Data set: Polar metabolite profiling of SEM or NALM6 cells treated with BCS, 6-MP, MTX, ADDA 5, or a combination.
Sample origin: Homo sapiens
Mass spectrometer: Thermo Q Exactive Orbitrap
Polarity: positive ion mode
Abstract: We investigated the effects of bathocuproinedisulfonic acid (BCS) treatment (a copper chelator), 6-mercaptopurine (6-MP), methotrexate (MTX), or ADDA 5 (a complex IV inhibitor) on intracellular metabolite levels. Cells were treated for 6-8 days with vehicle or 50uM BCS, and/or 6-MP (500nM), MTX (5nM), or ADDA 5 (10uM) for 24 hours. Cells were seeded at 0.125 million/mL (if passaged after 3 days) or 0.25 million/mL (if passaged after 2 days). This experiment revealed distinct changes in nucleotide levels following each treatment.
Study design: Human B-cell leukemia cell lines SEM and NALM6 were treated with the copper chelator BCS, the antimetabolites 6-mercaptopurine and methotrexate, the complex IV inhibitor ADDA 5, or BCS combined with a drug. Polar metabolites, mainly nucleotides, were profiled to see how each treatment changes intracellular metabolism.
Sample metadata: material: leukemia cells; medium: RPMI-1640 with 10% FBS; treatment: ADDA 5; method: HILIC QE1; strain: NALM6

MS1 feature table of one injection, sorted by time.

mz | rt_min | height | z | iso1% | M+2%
828.421 | 12.23 | 5.3e4 | - | - | -
387.165 | 12.23 | 4.2e4 | - | - | -
244.088 | 12.23 | 3.0e4 | - | - | -
211.199 | 12.23 | 3.0e4 | - | - | -
456.231 | 12.23 | 2.7e4 | - | - | -
84.064 | 12.23 | 2.5e4 | - | - | -
125.084 | 12.28 | 5.8e5 | - | - | -
124.082 | 12.28 | 3.8e5 | - | - | -
184.108 | 12.28 | 1.2e5 | - | - | -
709.933 | 12.28 | 1.2e5 | - | - | -
126.093 | 12.28 | 8.8e4 | - | - | -
334.076 | 12.28 | 8.8e4 | - | - | -
124.097 | 12.28 | 6.0e4 | - | - | -
708.509 | 12.28 | 4.4e4 | - | - | -
536.005 | 12.28 | 4.3e4 | - | - | -
198.017 | 12.28 | 4.2e4 | - | - | -
181.014 | 12.28 | 4.1e4 | - | - | -
397.202 | 12.28 | 3.8e4 | - | - | -
180.972 | 12.28 | 3.3e4 | - | - | -
164.143 | 12.28 | 3.1e4 | - | - | -
115.086 | 12.28 | 3.0e4 | - | - | -
96.081 | 12.28 | 2.9e4 | - | - | -
155.118 | 12.28 | 2.8e4 | - | - | -
120.055 | 12.28 | 2.6e4 | - | - | -
131.118 | 12.28 | 2.5e4 | - | - | -
184.943 | 12.31 | 3.1e4 | - | - | -
158.986 | 12.31 | 3.0e4 | - | - | -
162.961 | 12.39 | 6.2e4 | - | - | -
327.034 | 12.39 | 3.0e4 | - | - | -
160.133 | 12.39 | 2.8e4 | - | - | -
186.095 | 12.39 | 2.6e4 | - | - | -
396.076 | 12.39 | 2.6e4 | - | - | -
363.055 | 12.42 | 5.8e5 | 1 | 15 | -
385.037 | 12.42 | 3.4e5 | 1 | 15 | -
408.113 | 12.42 | 2.1e5 | 1 | 23 | -
380.081 | 12.42 | 1.8e5 | 1 | 10 | -
345.044 | 12.42 | 1.1e5 | - | - | -
401.011 | 12.42 | 8.2e4 | - | - | -
386.071 | 12.42 | 4.8e4 | - | - | -
317.050 | 12.42 | 3.9e4 | - | - | -
358.076 | 12.42 | 3.3e4 | - | - | -
407.019 | 12.42 | 3.1e4 | - | - | -
421.107 | 12.42 | 2.9e4 | - | - | -
147.040 | 12.45 | 4.0e4 | - | - | -
136.061 | 12.48 | 5.5e5 | - | - | -
296.097 | 12.48 | 4.5e4 | - | - | -
278.086 | 12.48 | 3.5e4 | - | - | -
124.073 | 12.48 | 3.3e4 | - | - | -
252.992 | 12.48 | 3.2e4 | - | - | -
181.008 | 12.48 | 2.6e4 | - | - | -
523.997 | 12.53 | 1.9e5 | 1 | 14 | -
405.008 | 12.53 | 2.7e4 | - | - | -
347.071 | 12.59 | 7.2e4 | - | - | -
828.254 | 12.59 | 4.7e4 | - | - | -
563.976 | 12.59 | 3.7e4 | - | - | -
110.071 | 12.59 | 2.6e4 | - | - | -
74.096 | 12.67 | 7.1e5 | - | - | -
111.091 | 12.67 | 6.4e5 | - | - | -
366.066 | 12.67 | 7.8e4 | - | - | -
144.102 | 12.67 | 5.1e4 | - | - | -
161.128 | 12.67 | 5.1e4 | - | - | -
152.056 | 12.67 | 4.7e4 | - | - | -
439.043 | 12.67 | 3.2e4 | - | - | -
445.176 | 12.67 | 2.8e4 | - | - | -
152.995 | 12.67 | 2.7e4 | - | - | -
75.055 | 12.69 | 1.7e5 | - | - | -
136.061 | 12.72 | 5.6e5 | - | - | -
125.084 | 12.72 | 4.0e5 | - | - | -
119.085 | 12.72 | 7.4e4 | - | - | -
371.021 | 12.72 | 6.0e4 | - | - | -
171.993 | 12.72 | 5.2e4 | - | - | -
710.076 | 12.72 | 4.9e4 | - | - | -
457.289 | 12.72 | 2.7e4 | - | - | -
124.051 | 12.75 | 6.1e4 | - | - | -
723.511 | 12.78 | 2.7e4 | - | - | -
371.170 | 12.78 | 2.7e4 | - | - | -
99.079 | 12.83 | 5.3e5 | - | - | -
125.084 | 12.83 | 4.4e5 | - | - | -
119.085 | 12.83 | 7.5e4 | - | - | -
278.086 | 12.86 | 1.1e5 | - | - | -
296.097 | 12.86 | 9.6e4 | - | - | -
364.098 | 12.86 | 6.4e4 | - | - | -
191.066 | 12.86 | 4.5e4 | - | - | -
157.060 | 12.86 | 4.2e4 | - | - | -
165.051 | 12.86 | 3.4e4 | - | - | -
208.045 | 12.86 | 3.2e4 | - | - | -
74.096 | 12.94 | 5.1e5 | - | - | -
226.974 | 12.97 | 4.7e4 | - | - | -
99.079 | 13.00 | 6.1e5 | - | - | -
125.084 | 13.00 | 3.8e5 | - | - | -
85.039 | 13.00 | 1.3e5 | - | - | -
72.068 | 13.00 | 8.4e4 | - | - | -
195.025 | 13.00 | 4.2e4 | - | - | -
197.001 | 13.00 | 2.8e4 | - | - | -
184.073 | 13.02 | 7.9e5 | 1 | 4 | -
136.061 | 13.02 | 5.2e5 | - | - | -
100.063 | 13.02 | 2.2e5 | - | - | -
278.086 | 13.02 | 2.1e5 | - | - | -
296.097 | 13.02 | 1.8e5 | - | - | -
231.097 | 13.02 | 1.4e5 | - | - | -
321.092 | 13.02 | 1.2e5 | - | - | -
277.102 | 13.02 | 8.5e4 | - | - | -
181.008 | 13.02 | 8.1e4 | - | - | -
252.992 | 13.02 | 7.2e4 | - | - | -
275.087 | 13.02 | 7.0e4 | - | - | -
263.087 | 13.02 | 6.2e4 | - | - | -
319.076 | 13.02 | 5.0e4 | - | - | -
206.055 | 13.02 | 4.5e4 | - | - | -
303.082 | 13.02 | 3.5e4 | - | - | -
146.044 | 13.02 | 3.4e4 | - | - | -
365.082 | 13.02 | 3.3e4 | - | - | -
173.000 | 13.02 | 3.3e4 | - | - | -
329.061 | 13.02 | 3.2e4 | - | - | -
250.092 | 13.02 | 3.0e4 | - | - | -
73.076 | 13.02 | 2.9e4 | - | - | -
217.006 | 13.02 | 2.9e4 | - | - | -
169.060 | 13.02 | 2.9e4 | - | - | -
262.050 | 13.02 | 2.8e4 | - | - | -
230.113 | 13.02 | 2.7e4 | - | - | -
214.070 | 13.02 | 2.7e4 | - | - | -
211.071 | 13.02 | 2.6e4 | - | - | -
192.050 | 13.02 | 2.6e4 | - | - | -
249.107 | 13.05 | 9.4e4 | - | - | -
203.066 | 13.05 | 6.6e4 | - | - | -
119.085 | 13.05 | 6.2e4 | - | - | -
213.086 | 13.05 | 6.1e4 | - | - | -
216.086 | 13.05 | 6.1e4 | - | - | -
149.063 | 13.05 | 2.7e4 | - | - | -
173.092 | 13.05 | 2.6e4 | - | - | -
127.061 | 13.05 | 2.5e4 | - | - | -
258.109 | 13.08 | 2.5e5 | - | - | -
147.076 | 13.08 | 1.7e5 | - | - | -
132.076 | 13.08 | 6.2e4 | - | - | -
219.097 | 13.08 | 2.6e4 | - | - | -
128.953 | 13.11 | 4.2e4 | - | - | -
144.927 | 13.13 | 2.8e4 | - | - | -
124.124 | 13.16 | 4.8e4 | - | - | -
124.124 | 13.30 | 5.6e4 | - | - | -
125.084 | 13.33 | 3.6e5 | - | - | -
124.082 | 13.33 | 2.2e5 | - | - | -
87.091 | 13.33 | 2.8e4 | - | - | -
347.953 | 13.33 | 2.6e4 | - | - | -
90.055 | 13.33 | 2.6e4 | - | - | -
247.165 | 13.35 | 1.1e5 | - | - | -
147.076 | 13.35 | 8.7e4 | - | - | -
665.127 | 13.38 | 4.2e5 | 1 | 29 | 7
367.134 | 13.38 | 3.2e5 | 1 | 15 | -
380.129 | 13.38 | 4.3e4 | - | - | -
401.049 | 13.38 | 3.2e4 | - | - | -
304.065 | 13.41 | 6.4e5 | 1 | 13 | -
360.032 | 13.41 | 4.0e5 | 1 | 11 | 8
276.071 | 13.41 | 2.6e5 | 1 | 10 | -
194.044 | 13.41 | 2.2e5 | - | - | -
366.040 | 13.41 | 1.8e5 | 1 | 20 | -
212.055 | 13.41 | 1.7e5 | - | - | -
286.055 | 13.41 | 1.7e5 | - | - | -
258.060 | 13.41 | 1.2e5 | - | - | -
354.066 | 13.41 | 1.1e5 | - | - | -
320.060 | 13.41 | 9.7e4 | - | - | -
385.072 | 13.41 | 6.1e4 | - | - | -
336.055 | 13.41 | 5.9e4 | - | - | -
240.050 | 13.41 | 5.5e4 | - | - | -
382.014 | 13.41 | 4.8e4 | - | - | -
166.049 | 13.41 | 4.6e4 | - | - | -
353.082 | 13.41 | 4.5e4 | - | - | -
292.065 | 13.41 | 4.3e4 | - | - | -
687.109 | 13.41 | 4.0e4 | - | - | -
337.087 | 13.41 | 3.9e4 | - | - | -
407.053 | 13.41 | 3.5e4 | - | - | -
96.080 | 13.41 | 3.2e4 | - | - | -
138.018 | 13.41 | 2.9e4 | - | - | -
222.039 | 13.41 | 2.9e4 | - | - | -
314.047 | 13.41 | 2.7e4 | - | - | -
100.063 | 13.43 | 2.1e5 | - | - | -
338.071 | 13.43 | 9.2e4 | - | - | -
124.101 | 13.43 | 2.7e4 | - | - | -
246.181 | 13.46 | 9.4e4 | - | - | -
130.086 | 13.46 | 8.4e4 | - | - | -
388.022 | 13.46 | 5.9e4 | - | - | -
98.096 | 13.46 | 3.4e4 | - | - | -
85.076 | 13.46 | 2.5e4 | - | - | -
147.112 | 13.49 | 3.4e5 | 1 | 8 | -
154.123 | 13.49 | 4.3e4 | - | - | -
137.103 | 13.57 | 4.8e5 | - | - | -
145.133 | 13.57 | 2.6e4 | - | - | -
99.079 | 13.60 | 5.2e5 | - | - | -
119.085 | 13.60 | 9.9e4 | - | - | -
118.079 | 13.60 | 9.8e4 | - | - | -
99.074 | 13.60 | 7.1e4 | - | - | -
124.049 | 13.60 | 5.9e4 | - | - | -
125.084 | 13.63 | 3.5e5 | - | - | -
124.082 | 13.63 | 2.3e5 | - | - | -
425.930 | 13.65 | 3.6e4 | - | - | -
157.988 | 13.65 | 2.5e4 | - | - | -
74.060 | 13.68 | 7.0e4 | - | - | -
74.096 | 13.71 | 7.9e5 | - | - | -
111.091 | 13.71 | 5.3e5 | - | - | -
113.107 | 13.71 | 3.9e5 | - | - | -
75.055 | 13.71 | 2.7e5 | - | - | -
101.071 | 13.71 | 8.4e4 | - | - | -
